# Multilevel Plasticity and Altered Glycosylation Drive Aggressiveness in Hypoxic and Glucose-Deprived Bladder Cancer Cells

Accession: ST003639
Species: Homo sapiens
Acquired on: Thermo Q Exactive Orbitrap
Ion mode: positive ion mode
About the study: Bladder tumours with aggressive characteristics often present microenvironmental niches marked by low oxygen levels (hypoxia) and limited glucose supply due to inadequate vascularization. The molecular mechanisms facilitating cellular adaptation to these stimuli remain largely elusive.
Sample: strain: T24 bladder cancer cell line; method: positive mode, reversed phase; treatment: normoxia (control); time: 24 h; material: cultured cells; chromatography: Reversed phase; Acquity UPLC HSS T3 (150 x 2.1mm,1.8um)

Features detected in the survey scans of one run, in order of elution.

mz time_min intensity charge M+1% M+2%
373.879 6.28 4.9e4 - - -
446.326 6.30 1.3e5 - - -
140.488 6.30 7.5e4 - - -
195.174 6.30 6.8e4 - - -
416.850 6.30 6.5e4 - - -
83.086 6.30 6.4e4 - - -
332.999 6.30 6.3e4 - - -
289.927 6.30 5.5e4 - - -
239.966 6.32 2.1e5 - - -
225.029 6.32 1.0e5 - - -
109.990 6.32 6.7e4 - - -
154.486 6.32 6.1e4 - - -
114.059 6.32 5.5e4 - - -
159.117 6.32 5.2e4 - - -
468.308 6.34 1.1e5 - - -
255.195 6.34 8.7e4 - - -
149.029 6.34 7.0e4 - - -
177.091 6.34 6.8e4 - - -
148.977 6.36 9.8e4 - - -
168.124 6.36 9.4e4 - - -
143.049 6.36 6.7e4 - - -
149.953 6.36 5.1e4 - - -
99.014 6.38 2.6e5 - - -
171.006 6.38 1.5e5 - - -
219.113 6.38 6.8e4 - - -
180.044 6.38 5.6e4 - - -
185.115 6.41 6.9e4 - - -
143.011 6.41 6.5e4 - - -
149.117 6.41 6.0e4 - - -
213.185 6.41 5.8e4 - - -
117.550 6.41 5.8e4 - - -
129.053 6.41 5.7e4 - - -
162.974 6.43 8.9e4 - - -
179.143 6.43 6.4e4 - - -
301.104 6.45 1.3e5 - - -
223.169 6.45 8.1e4 - - -
154.123 6.45 5.2e4 - - -
173.929 6.45 4.3e4 - - -
136.064 6.47 1.8e5 - - -
280.993 6.47 1.6e5 - - -
